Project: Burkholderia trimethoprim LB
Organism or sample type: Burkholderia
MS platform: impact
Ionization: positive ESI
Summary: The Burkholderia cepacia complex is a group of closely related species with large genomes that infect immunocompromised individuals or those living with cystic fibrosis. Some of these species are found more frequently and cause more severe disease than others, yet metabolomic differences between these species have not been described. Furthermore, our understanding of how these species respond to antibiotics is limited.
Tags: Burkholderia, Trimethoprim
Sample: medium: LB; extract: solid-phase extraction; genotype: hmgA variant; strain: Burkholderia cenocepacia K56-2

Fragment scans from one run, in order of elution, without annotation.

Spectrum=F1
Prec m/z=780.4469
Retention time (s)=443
Ion m/z	I
326.2067	100
229.1540	55
780.4405	49
245.1126	29
70.0645	17
327.2127	14
360.1917	14
230.1124	10
116.0709	9
86.0955	8
344.1801	7
230.1571	7
244.1280	6
211.1433	6
227.1014	6
215.1373	6

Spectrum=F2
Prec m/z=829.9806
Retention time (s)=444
Ion m/z	I
245.1127	100
829.9766	48
827.4295	13
246.1157	8
229.1538	8
70.0652	8
583.3209	8
828.4318	7
424.2561	6
244.1286	6
325.1855	5
197.1294	5
342.1807	5
86.0960	5
148.0598	4
355.1627	4
409.2794	4
455.2659	4

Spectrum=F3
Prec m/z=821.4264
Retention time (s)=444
Ion m/z	I
821.4178	100
230.1132	78
337.2226	35
70.0645	29
429.2142	20
183.1489	19
155.0813	17
229.1543	16
365.2180	15
213.0867	15
245.1149	14
252.1337	13
231.1156	11
457.2071	10
185.0916	9
217.1332	8
310.1409	7
211.1434	7

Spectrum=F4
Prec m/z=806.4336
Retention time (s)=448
Ion m/z	I
230.1136	100
806.4318	39
70.0649	13
231.1168	11
611.3555	8
337.2238	8
213.0866	7
594.3239	7
183.1499	6
245.1159	5
155.0815	5
365.2188	5
360.1927	4
774.4214	4
211.1445	4
133.0614	4
229.1549	4
595.3271	3

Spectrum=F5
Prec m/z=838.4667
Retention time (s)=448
Ion m/z	I
245.1130	100
838.4667	49
246.1162	13
583.3247	10
70.0649	9
653.3614	8
827.4283	8
342.1816	7
453.2468	6
455.2652	6
229.1544	5
230.1134	5
244.1287	5
340.1609	4
828.4349	4
226.1188	4
584.3273	4
654.3649	4

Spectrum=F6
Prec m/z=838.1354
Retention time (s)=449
Ion m/z	I
245.1133	100
838.1340	56
653.3616	12
583.3237	11
246.1163	11
827.4299	8
70.0650	8
340.1627	7
453.2455	6
342.1823	6
455.2674	6
229.1554	4
654.3658	4
584.3267	4
101.0709	4
355.1627	4
226.1180	4
230.1145	4

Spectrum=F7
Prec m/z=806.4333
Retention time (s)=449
Ion m/z	I
230.1135	100
806.4321	38
70.0648	11
231.1170	10
611.3553	9
594.3239	8
337.2235	7
365.2191	6
183.1484	6
213.0871	5
245.1163	4
774.4169	4
155.0815	4
211.1443	3
133.0608	3
302.1495	3
612.3584	3

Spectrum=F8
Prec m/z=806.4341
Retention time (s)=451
Ion m/z	I
230.1132	100
806.4304	36
70.0650	12
231.1162	10
611.3535	10
365.2174	7
337.2233	7
245.1151	6
594.3223	6
213.0865	5
183.1491	5
155.0814	5
302.1500	4
229.1546	4
774.4159	3
360.1916	3

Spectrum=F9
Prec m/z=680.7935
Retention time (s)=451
Ion m/z	I
230.1130	100
261.0070	23
70.0648	16
680.7913	14
337.2232	12
231.1161	10
365.2176	7
245.1284	5
183.1497	5
213.0860	5
217.1327	5
229.1542	4
263.1385	4
399.2027	3
252.1339	3
227.0193	3
199.0246	3

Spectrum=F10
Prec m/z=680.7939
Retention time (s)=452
Ion m/z	I
230.1131	100
261.0073	25
70.0649	15
680.7911	14
231.1167	11
337.2236	10
365.2184	9
245.1261	6
229.1541	6
183.1490	5
213.0870	5
263.1384	4
217.1331	4
263.0035	4
227.0197	4
262.0094	4
252.1354	3
360.1919	3

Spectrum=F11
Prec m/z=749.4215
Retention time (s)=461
Ion m/z	I
229.1544	100
261.0071	62
245.1134	21
70.0649	9
749.4160	8
235.1455	8
211.1439	6
230.1571	6
747.3808	6
344.1815	5
671.4110	5
227.0197	5
263.1390	5
310.2136	4
583.3244	4
230.1127	3
183.1493	3
309.1014	3

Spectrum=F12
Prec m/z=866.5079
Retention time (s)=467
Ion m/z	I
473.2752	100
344.1812	66
866.5042	57
474.2791	30
244.1287	29
227.1024	18
345.1846	12
583.3240	11
376.2227	11
653.3597	11
342.1799	11
70.0651	10
245.1287	10
453.2452	8
229.1542	8
340.1616	7
199.1075	7
455.2644	7

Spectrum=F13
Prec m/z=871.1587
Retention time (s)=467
Ion m/z	I
344.1813	100
871.1556	89
227.1026	25
653.3605	20
583.3231	20
345.1846	17
453.2460	14
340.1610	11
199.1074	9
342.1807	9
455.2650	9
584.3266	8
70.0648	7
226.1180	7
654.3636	6
229.1181	6
296.1966	6
247.1287	6

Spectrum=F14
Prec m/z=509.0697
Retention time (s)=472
Ion m/z	I
509.0701	100
463.0652	42
430.0849	24
429.0758	12
415.0606	12
464.0681	10
70.0652	10
416.0676	9
479.0251	7
229.1539	7
431.0848	6
448.0405	6
433.0153	5

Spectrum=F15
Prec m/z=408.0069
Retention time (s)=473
Ion m/z	I
408.0067	100
389.9958	51
316.0136	44
296.0047	35
380.0129	33
169.0203	20
216.0147	19
211.0118	18
341.9933	14
212.9912	13
314.0153	13
317.0197	11
327.9757	11
283.9864	11
252.0138	10
228.0153	10
140.0173	10
304.0131	10

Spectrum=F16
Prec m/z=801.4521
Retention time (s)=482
Ion m/z	I
360.1923	100
344.1819	36
799.4576	26
263.1387	22
229.1555	18
801.4507	18
671.4121	17
361.1943	17
70.0647	17
798.9550	15
227.1025	14
245.1136	12
310.2118	12
211.1438	11
696.4011	11
583.3218	8
409.2794	8
244.1293	8

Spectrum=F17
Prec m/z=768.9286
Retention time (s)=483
Ion m/z	I
245.1132	100
768.9261	27
710.4238	15
246.1165	11
70.0647	10
583.3248	7
344.1821	7
767.1074	6
711.4259	6
211.1440	6
229.1546	6
342.1819	4
86.0962	4
310.2136	4
228.1344	4
766.7747	4
611.3535	4
455.2651	4

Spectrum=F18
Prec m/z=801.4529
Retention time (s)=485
Ion m/z	I
360.1917	100
801.4491	22
229.1541	22
361.1959	18
263.1391	18
344.1828	17
799.4582	15
70.0646	14
245.1145	11
799.7974	11
244.1286	9
227.1028	9
375.1341	8
230.1152	7
696.3976	7
696.8995	7
583.3248	7
671.4147	6

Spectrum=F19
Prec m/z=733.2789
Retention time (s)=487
Ion m/z	I
229.1548	100
261.0073	80
733.2761	52
70.0648	24
217.1338	20
227.0194	16
199.0248	15
245.1282	12
230.1583	11
263.0038	8
262.0098	7
376.2233	5
211.9950	5
473.2773	5
183.1502	4
120.0808	4
245.9834	3

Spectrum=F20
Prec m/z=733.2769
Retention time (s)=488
Ion m/z	I
229.1551	100
261.0077	76
733.2766	50
217.1339	20
70.0652	17
227.0197	17
199.0248	13
230.1581	11
245.1284	11
262.0107	9
263.0036	8
376.2233	5
473.2760	5
245.9847	4
330.0656	3
183.1490	3
211.9954	3
218.1367	3

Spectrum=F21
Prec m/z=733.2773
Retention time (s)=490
Ion m/z	I
229.1546	100
261.0073	72
733.2758	62
217.1339	20
227.0196	19
70.0651	18
199.0246	14
230.1575	11
245.1284	11
263.0026	7
262.0102	7
473.2767	5
376.2244	5
183.1498	4
120.0809	4
230.1140	3
330.0674	3
211.9958	3

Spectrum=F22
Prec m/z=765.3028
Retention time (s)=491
Ion m/z	I
229.1546	100
261.0070	67
765.3014	45
70.0646	20
227.0196	15
199.0251	14
230.1579	13
262.0101	9
263.0032	8
505.3041	7
249.1597	7
183.1490	7
245.1144	6
136.0766	6
344.1817	6
86.0963	5
244.1296	4
211.1438	4

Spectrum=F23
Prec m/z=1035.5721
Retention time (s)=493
Ion m/z	I
245.1132	100
1035.5708	92
583.3240	17
827.4317	17
1032.6084	11
246.1164	10
229.1545	8
828.4337	8
638.3504	6
373.1721	6
342.1823	6
409.2451	6
244.1284	6
1033.6096	6
930.0198	5
584.3302	5
344.1812	5
308.1978	5

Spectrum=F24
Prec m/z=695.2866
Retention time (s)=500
Ion m/z	I
229.1549	100
292.0753	44
70.0651	21
245.1131	14
320.0699	11
230.1581	11
695.2847	11
223.0173	7
183.1487	6
293.0791	6
116.0708	5
244.1310	4
230.1138	4
467.1392	4
261.0066	3
86.0962	3
326.2068	3

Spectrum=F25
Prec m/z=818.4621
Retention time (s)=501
Ion m/z	I
344.1811	100
818.4600	66
227.1023	30
710.4236	29
345.1855	15
711.4267	12
199.1076	12
583.3239	11
310.2124	9
229.1179	9
70.0648	7
611.3543	6
455.2661	6
247.1289	6
302.1501	6
245.1257	5
211.1439	5
584.3254	5

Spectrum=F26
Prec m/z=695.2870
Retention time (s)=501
Ion m/z	I
229.1545	100
292.0750	38
70.0648	20
320.0709	13
230.1581	11
223.0174	10
245.1142	10
695.2840	9
293.0780	6
230.1130	5
86.0970	4
467.1376	4
183.1485	4
120.0807	3
116.0699	3

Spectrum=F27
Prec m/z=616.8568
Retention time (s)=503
Ion m/z	I
229.1542	100
70.0649	25
586.8385	17
183.1487	10
230.1600	10
587.3408	8
439.2924	7
86.0958	7
530.2970	6
116.0700	6
328.0682	6
211.1425	4

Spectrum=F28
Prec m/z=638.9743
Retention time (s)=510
Ion m/z	I
319.9901	100
277.9791	41
321.9862	13
320.9924	12
262.9557	10
279.9758	4
278.9822	4
70.0647	3

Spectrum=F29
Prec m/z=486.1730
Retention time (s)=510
Ion m/z	I
284.0769	100
228.0148	34
269.0536	19
285.0796	17
265.0772	16
254.0292	16
369.0931	12
486.1701	10
255.0356	7
286.0724	7
180.0121	7
70.0652	6
312.0739	6
175.1080	6
229.0172	5

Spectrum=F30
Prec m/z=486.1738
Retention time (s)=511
Ion m/z	I
284.0771	100
228.0145	32
269.0536	20
285.0796	19
265.0767	16
254.0305	12
369.0928	10
486.1711	9
312.0720	6
180.0108	6
236.0732	6
175.1073	5
286.0719	5
255.0354	5
70.0645	5
222.0564	5
129.1021	3

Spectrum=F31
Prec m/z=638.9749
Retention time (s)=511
Ion m/z	I
319.9896	100
277.9795	38
320.9927	13
321.9848	10
262.9554	9
70.0648	5
229.1545	4
278.9820	4
279.9759	4
116.0702	4

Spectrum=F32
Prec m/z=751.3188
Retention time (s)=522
Ion m/z	I
284.0770	100
229.1544	56
228.0143	30
751.3130	28
70.0649	21
285.0804	13
523.1667	11
309.1447	9
230.1581	8
245.1149	7
409.1227	7
734.2881	6
212.1032	6
286.0739	6
230.1125	5
86.0959	5
183.1478	4
244.1278	4

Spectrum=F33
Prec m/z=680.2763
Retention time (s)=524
Ion m/z	I
229.1545	100
277.0639	31
70.0651	20
230.1579	12
680.2748	5
305.0585	5
278.0670	5
230.1136	4

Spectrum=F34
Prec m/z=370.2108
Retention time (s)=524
Ion m/z	I
273.1350	100
229.1550	66
70.0652	45
188.0452	30
301.1294	28
274.1379	17
206.0558	13
160.0512	11
183.1493	9
230.1577	8
178.0603	7
86.0957	7
302.1345	6
211.1437	6

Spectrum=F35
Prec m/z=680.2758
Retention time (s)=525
Ion m/z	I
229.1545	100
277.0641	35
70.0649	15
230.1574	11
680.2751	7
305.0589	6
278.0665	5
183.1496	3

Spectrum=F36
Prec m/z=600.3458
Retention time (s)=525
Ion m/z	I
229.1547	100
70.0649	30
600.3450	17
230.1591	12
298.1777	11
230.1130	7
233.1387	7
261.1346	7
116.0698	6
86.0961	4

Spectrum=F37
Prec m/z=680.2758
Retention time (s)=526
Ion m/z	I
229.1548	100
277.0645	32
70.0651	17
230.1575	10
680.2750	6
305.0581	5
278.0671	4

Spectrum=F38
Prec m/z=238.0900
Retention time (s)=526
Ion m/z	I
238.0897	100
180.0107	29
195.0345	25
223.0669	23
181.0183	15
196.0405	10
152.0163	4

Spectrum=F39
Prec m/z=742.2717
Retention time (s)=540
Ion m/z	I
229.1546	100
338.0627	33
70.0649	18
339.0474	15
230.1578	13
269.0039	11
366.0575	9
340.0560	5
742.2693	5
514.1132	4
513.1293	4

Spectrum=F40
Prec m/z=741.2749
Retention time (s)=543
Ion m/z	I
229.1544	100
338.0621	39
70.0649	19
269.0049	15
339.0474	11
230.1572	9
741.2738	7
366.0571	7
340.0584	4
513.1243	4
183.1494	4

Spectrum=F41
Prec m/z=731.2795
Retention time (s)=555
Ion m/z	I
328.0671	100
229.1552	32
731.2783	26
329.0711	14
70.0649	12
310.0569	10
503.1308	8
330.0653	6
230.1593	4
504.1328	3
280.0640	3

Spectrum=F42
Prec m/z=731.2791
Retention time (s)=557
Ion m/z	I
328.0670	100
229.1546	42
731.2781	30
329.0688	18
70.0652	14
503.1300	10
310.0562	9
230.1585	8
330.0657	7
116.0695	4
86.0957	4

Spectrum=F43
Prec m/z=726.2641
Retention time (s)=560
Ion m/z	I
229.1545	100
323.0517	39
70.0649	17
230.1580	12
726.2615	6
324.0547	6
183.1491	4
351.0473	4
325.0490	3
253.9941	3

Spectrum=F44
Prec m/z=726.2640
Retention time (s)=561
Ion m/z	I
229.1546	100
323.0522	40
70.0649	15
230.1580	11
324.0548	6
726.2619	6
351.0472	3

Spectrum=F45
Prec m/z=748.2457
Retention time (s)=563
Ion m/z	I
748.2430	100
635.1595	26
229.1539	21
70.0652	13
636.1617	10
492.1014	7
538.1083	6
745.7397	6
323.0515	5
746.2368	5

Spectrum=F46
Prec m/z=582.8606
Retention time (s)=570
Ion m/z	I
395.2329	100
582.8591	61
395.7343	51
404.2385	50
404.7404	26
396.2360	13
376.2598	8
405.2408	6

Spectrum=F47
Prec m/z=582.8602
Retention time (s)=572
Ion m/z	I
395.2331	100
582.8582	62
404.2379	42
395.7345	42
404.7391	22
396.2369	12
376.2599	8
405.2440	7

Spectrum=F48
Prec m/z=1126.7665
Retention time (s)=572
Ion m/z	I
376.2595	100
751.5117	20
377.2627	20
752.5148	9

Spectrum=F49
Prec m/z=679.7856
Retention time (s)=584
Ion m/z	I
230.1133	100
70.0650	17
679.7839	12
231.1166	10
493.1290	8
330.0655	7
213.0862	6
521.1239	5
133.0603	4
337.2241	3
183.1488	3
494.1318	3

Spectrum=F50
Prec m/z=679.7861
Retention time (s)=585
Ion m/z	I
230.1136	100
70.0650	16
679.7836	13
231.1168	11
493.1288	7
330.0650	6
521.1253	5
213.0871	5
183.1496	4
133.0611	3
337.2244	3

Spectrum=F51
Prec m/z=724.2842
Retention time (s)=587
Ion m/z	I
229.1545	100
252.0143	58
349.0675	21
70.0651	12
230.1582	11
321.0726	11
253.0177	7
724.2818	5
254.0113	4
350.0703	4

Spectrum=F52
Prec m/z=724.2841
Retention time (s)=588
Ion m/z	I
229.1549	100
252.0151	58
349.0675	21
321.0728	12
230.1579	12
70.0648	10
253.0178	8
724.2835	6
254.0110	4
350.0715	4

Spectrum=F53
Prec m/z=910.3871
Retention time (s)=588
Ion m/z	I
910.3859	100
443.1496	80
330.0650	66
244.1295	60
471.1444	33
444.1524	18
667.2653	14
331.0673	11
445.1470	11
472.1483	8
358.0617	8
245.1327	7
344.0808	6
332.0634	6
668.2697	5
568.1967	5
147.0763	4
440.2495	4

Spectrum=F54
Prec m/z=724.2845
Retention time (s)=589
Ion m/z	I
229.1546	100
252.0146	56
349.0672	19
321.0725	11
70.0648	11
230.1580	10
253.0179	7
724.2822	6
350.0706	4
254.0110	4

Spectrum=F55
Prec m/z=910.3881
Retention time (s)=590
Ion m/z	I
910.3862	100
443.1494	88
330.0650	67
244.1291	64
471.1441	37
444.1519	20
667.2650	15
331.0677	11
445.1472	9
472.1472	8
344.0817	7
358.0599	7
245.1325	7
332.0618	7
668.2683	6
568.1975	5
147.0765	5
473.1427	4

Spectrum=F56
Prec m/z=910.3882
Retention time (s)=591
Ion m/z	I
910.3875	100
443.1490	79
330.0650	65
244.1293	62
471.1439	37
444.1516	18
667.2653	15
331.0677	10
445.1460	10
245.1321	8
472.1476	7
358.0606	7
344.0812	7
332.0623	6
668.2670	5
147.0763	5
473.1414	5
568.1954	4

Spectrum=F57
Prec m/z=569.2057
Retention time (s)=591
Ion m/z	I
230.1141	100
255.1136	64
70.0650	28
256.1167	14
231.1168	11
569.2054	10
213.0882	10
409.1877	6
230.2485	6
133.0612	5
227.1200	5

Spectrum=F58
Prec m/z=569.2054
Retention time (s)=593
Ion m/z	I
230.1138	100
255.1128	69
70.0649	29
256.1167	13
231.1161	11
213.0867	8
409.1865	6
569.2076	6
133.0614	6
227.1165	5
289.9798	4

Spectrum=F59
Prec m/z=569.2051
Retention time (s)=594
Ion m/z	I
230.1141	100
255.1134	62
70.0650	29
231.1161	11
256.1167	10
213.0865	8
409.1895	7
227.1184	6

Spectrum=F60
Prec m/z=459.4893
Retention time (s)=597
Ion m/z	I
230.2481	100
231.2515	12
182.0274	8
277.0023	7
459.4878	5

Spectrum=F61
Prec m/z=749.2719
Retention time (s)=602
Ion m/z	I
749.2682	100
493.1278	90
394.0593	38
422.0534	31
494.1300	27
330.0636	22
229.1544	15
495.1259	13
70.0644	11
395.0608	8
423.0559	7
230.1151	6
521.1229	6
116.0712	4

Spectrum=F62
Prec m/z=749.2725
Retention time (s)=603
Ion m/z	I
493.1281	100
749.2686	81
394.0594	47
422.0542	39
330.0648	29
494.1310	25
229.1542	16
495.1259	14
395.0633	11
70.0649	8
423.0570	7
521.1229	5
396.0565	5
331.0709	5
230.1141	5
424.0541	4
276.0167	4

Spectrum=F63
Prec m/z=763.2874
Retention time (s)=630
Ion m/z	I
763.2861	100
507.1440	94
422.0552	47
394.0600	37
508.1467	24
344.0808	22
229.1557	16
509.1438	11
423.0586	10
395.0638	10
535.1387	8
70.0645	7
345.0826	6
396.0581	5
261.0088	5

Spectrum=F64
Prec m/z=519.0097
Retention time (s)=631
Ion m/z	I
261.0073	100
199.0249	30
227.0198	23
211.9961	15
262.0101	13
245.9837	12
409.9771	10
471.0070	9
263.0036	8
213.0027	6
378.0060	4
214.0113	4
425.0025	4
452.9959	3
200.0275	3

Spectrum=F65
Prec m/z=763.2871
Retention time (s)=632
Ion m/z	I
763.2864	100
507.1440	76
394.0611	42
422.0562	35
508.1480	21
344.0806	19
229.1537	13
509.1427	12
261.0080	8
70.0652	8
535.1424	7
396.0565	6
86.0958	5

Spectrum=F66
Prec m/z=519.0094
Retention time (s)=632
Ion m/z	I
261.0074	100
199.0250	29
227.0200	22
211.9964	13
245.9841	12
262.0104	11
409.9780	10
471.0066	10
263.0039	8
213.0034	5
378.0057	4
425.0013	4
390.9766	3
214.0112	3

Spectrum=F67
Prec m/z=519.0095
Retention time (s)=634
Ion m/z	I
261.0072	100
199.0246	30
227.0196	24
211.9957	14
409.9773	11
245.9839	11
262.0101	11
471.0056	9
263.0030	8
213.0025	5
378.0051	4
425.0006	4
214.0111	3

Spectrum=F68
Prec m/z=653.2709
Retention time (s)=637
Ion m/z	I
653.2701	100
429.1342	47
330.0653	21
430.1381	10
358.0600	6
431.1299	6
332.0647	5
245.1124	4
457.1285	3
331.0690	3

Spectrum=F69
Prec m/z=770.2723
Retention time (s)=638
Ion m/z	I
229.1547	100
298.0026	52
395.0558	13
230.1582	11
70.0651	8
367.0605	8
299.0057	7
770.2704	6
299.9987	5

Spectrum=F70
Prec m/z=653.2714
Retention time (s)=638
Ion m/z	I
653.2690	100
429.1339	51
330.0648	25
430.1367	11
358.0612	7
431.1312	7
245.1139	6
457.1289	3
70.0648	3
332.0614	3
331.0685	3
588.7456	2

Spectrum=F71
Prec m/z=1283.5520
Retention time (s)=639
Ion m/z	I
1283.5515	100
827.4291	32
457.1290	25
583.3251	21
828.4326	14
1039.4456	13
429.1344	13
330.0646	10
1040.4493	8
455.2661	7
584.3286	7
911.3860	7
458.1312	5
1041.4476	4
459.1288	4
829.4370	3
342.1818	3
912.3889	3

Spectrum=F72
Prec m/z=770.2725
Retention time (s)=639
Ion m/z	I
229.1546	100
298.0023	48
395.0555	13
70.0650	11
367.0606	11
230.1577	10
299.0054	6
770.2701	5
299.9992	4

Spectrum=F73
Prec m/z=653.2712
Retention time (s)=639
Ion m/z	I
653.2682	100
429.1327	55
330.0646	32
430.1378	12
358.0614	11
431.1307	11
245.1130	8
331.0688	6
332.0607	5
457.1292	5
244.1295	5
70.0651	4

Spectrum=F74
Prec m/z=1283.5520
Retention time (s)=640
Ion m/z	I
1283.5516	100
827.4277	35
457.1288	20
583.3251	20
1039.4453	16
828.4332	15
330.0648	12
429.1326	10
1040.4480	8
911.3830	7
455.2646	7
458.1342	7
584.3257	6
1041.4485	5
459.1282	3
331.0659	3
342.1784	3
